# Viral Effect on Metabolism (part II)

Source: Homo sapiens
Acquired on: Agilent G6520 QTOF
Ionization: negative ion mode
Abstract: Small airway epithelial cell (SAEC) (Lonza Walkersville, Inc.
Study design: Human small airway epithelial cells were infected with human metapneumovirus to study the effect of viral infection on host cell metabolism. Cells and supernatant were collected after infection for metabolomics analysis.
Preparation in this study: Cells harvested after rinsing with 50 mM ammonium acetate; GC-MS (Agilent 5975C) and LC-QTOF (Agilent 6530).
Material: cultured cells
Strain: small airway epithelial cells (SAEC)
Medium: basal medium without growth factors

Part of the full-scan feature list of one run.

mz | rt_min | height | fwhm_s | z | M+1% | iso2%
276.050 | 6.65 | 1.4e3 | 36 | - | - | -
351.097 | 6.65 | 1.3e3 | 11 | - | - | -
156.952 | 6.65 | 1.2e3 | 20 | - | - | -
352.855 | 6.65 | 1.1e3 | 54 | - | - | -
250.034 | 6.65 | 1.0e3 | 18 | - | - | -
125.007 | 6.65 | 9.8e2 | 9 | - | - | -
211.065 | 6.67 | 2.2e3 | 204 | - | - | -
257.050 | 6.67 | 1.4e3 | 8 | - | - | -
325.184 | 6.68 | 1.4e3 | 130 | - | - | -
341.025 | 6.68 | 1.3e3 | 36 | - | - | -
347.011 | 6.68 | 1.1e3 | 47 | - | - | -
392.132 | 6.68 | 1.0e3 | 18 | - | - | -
194.984 | 6.68 | 9.9e2 | 8 | - | - | -
265.147 | 6.70 | 1.4e3 | 149 | - | - | -
116.998 | 6.70 | 1.3e3 | 49 | - | - | -
210.917 | 6.70 | 1.2e3 | 50 | - | - | -
334.142 | 6.70 | 1.0e3 | 73 | - | - | -
644.958 | 6.72 | 1.7e3 | 242 | - | - | -
174.956 | 6.72 | 1.3e3 | 122 | - | - | -
448.261 | 6.72 | 1.0e3 | 60 | - | - | -
188.939 | 6.73 | 1.9e3 | 106 | - | - | -
232.923 | 6.73 | 1.4e3 | 49 | - | - | -
351.093 | 6.73 | 1.3e3 | 37 | - | - | -
194.055 | 6.73 | 1.2e3 | 25 | - | - | -
194.986 | 6.77 | 1.3e3 | 35 | - | - | -
242.176 | 6.80 | 1.3e3 | 30 | - | - | -
447.270 | 6.80 | 1.2e3 | 68 | - | - | -
291.102 | 6.82 | 1.3e3 | 60 | - | - | -
325.021 | 6.83 | 2.8e3 | 82 | - | - | -
269.044 | 6.83 | 1.7e3 | 35 | - | - | -
194.939 | 6.83 | 1.5e3 | 73 | - | - | -
122.968 | 6.85 | 2.6e3 | 129 | - | - | -
261.057 | 6.85 | 2.3e3 | 92 | - | - | -
380.975 | 6.85 | 1.8e3 | 57 | - | - | -
984.994 | 6.85 | 1.5e3 | 19 | - | - | -
339.200 | 6.85 | 1.0e3 | 21 | - | - | -
983.268 | 6.85 | 1.0e3 | 7 | - | - | -
327.013 | 6.87 | 1.1e3 | 4 | - | - | -
263.101 | 6.87 | 1.0e3 | 26 | - | - | -
262.074 | 6.88 | 1.4e3 | 32 | - | - | -
265.025 | 6.88 | 1.3e3 | 7 | - | - | -
98.952 | 6.90 | 1.2e3 | 133 | - | - | -
232.925 | 6.92 | 1.5e3 | 10 | - | - | -
194.939 | 6.93 | 1.6e3 | 28 | - | - | -
132.936 | 6.93 | 1.3e3 | 144 | - | - | -
341.026 | 6.93 | 1.1e3 | 11 | - | - | -
158.082 | 6.95 | 1.2e3 | 42 | - | - | -
269.245 | 6.95 | 1.1e3 | 8 | - | - | -
392.136 | 6.95 | 1.1e3 | 35 | - | - | -
275.105 | 6.97 | 1.9e3 | 64 | - | - | -
968.995 | 6.97 | 1.4e3 | 10 | - | - | -
267.080 | 6.98 | 1.3e3 | 7 | - | - | -
372.113 | 6.98 | 1.2e3 | 37 | - | - | -
271.015 | 7.00 | 1.1e3 | 26 | - | - | -
416.265 | 7.00 | 9.6e2 | 87 | - | - | -
354.852 | 7.05 | 1.0e3 | 28 | - | - | -
263.044 | 7.07 | 2.0e3 | 30 | - | - | -
276.050 | 7.07 | 1.5e3 | 43 | - | - | -
267.082 | 7.07 | 1.3e3 | 13 | - | - | -
218.022 | 7.07 | 1.2e3 | 38 | - | - | -
94.981 | 7.07 | 9.8e2 | 28 | - | - | -
289.074 | 7.08 | 1.1e3 | 28 | - | - | -
181.069 | 7.12 | 2.1e3 | 52 | - | - | -
233.002 | 7.12 | 1.9e3 | 6 | - | - | -
194.056 | 7.12 | 1.3e3 | 73 | - | - | -
165.021 | 7.12 | 1.2e3 | 76 | - | - | -
316.068 | 7.12 | 1.1e3 | 13 | - | - | -
248.049 | 7.13 | 2.0e3 | 53 | - | - | -
115.076 | 7.13 | 1.5e3 | 113 | - | - | -
211.066 | 7.15 | 1.8e3 | 8 | - | - | -
192.069 | 7.15 | 1.2e3 | 51 | - | - | -
347.010 | 7.15 | 1.2e3 | 36 | - | - | -
255.029 | 7.17 | 1.8e3 | 12 | - | - | -
365.262 | 7.17 | 1.4e3 | 42 | - | - | -
341.029 | 7.17 | 1.3e3 | 36 | - | - | -
365.108 | 7.17 | 1.2e3 | 11 | - | - | -
144.996 | 7.17 | 1.1e3 | 9 | - | - | -
292.987 | 7.17 | 9.7e2 | 9 | - | - | -
344.985 | 7.18 | 1.2e3 | 13 | - | - | -
388.817 | 7.18 | 1.0e3 | 38 | - | - | -
287.100 | 7.20 | 1.2e3 | 36 | - | - | -
327.015 | 7.20 | 1.1e3 | 15 | - | - | -
262.072 | 7.22 | 1.6e3 | 35 | - | - | -
140.032 | 7.22 | 1.3e3 | 23 | - | - | -
316.072 | 7.22 | 1.2e3 | 16 | - | - | -
315.252 | 7.22 | 9.8e2 | 53 | - | - | -
330.122 | 7.25 | 2.5e3 | 16 | - | - | -
190.055 | 7.25 | 1.2e3 | 74 | - | - | -
388.131 | 7.25 | 1.0e3 | 23 | - | - | -
380.975 | 7.27 | 2.1e3 | 90 | - | - | -
345.089 | 7.27 | 1.9e3 | 86 | - | - | -
273.011 | 7.27 | 1.1e3 | 22 | - | - | -
265.025 | 7.27 | 1.0e3 | 8 | - | - | -
433.293 | 7.28 | 1.1e3 | 18 | - | - | -
220.064 | 7.30 | 1.4e3 | 46 | - | - | -
250.036 | 7.32 | 9.8e2 | 8 | - | - | -
125.000 | 7.33 | 1.9e3 | 19 | - | - | -
348.117 | 7.35 | 1.3e3 | 12 | - | - | -
237.091 | 7.37 | 1.3e3 | 90 | - | - | -
344.981 | 7.37 | 1.3e3 | 82 | - | - | -
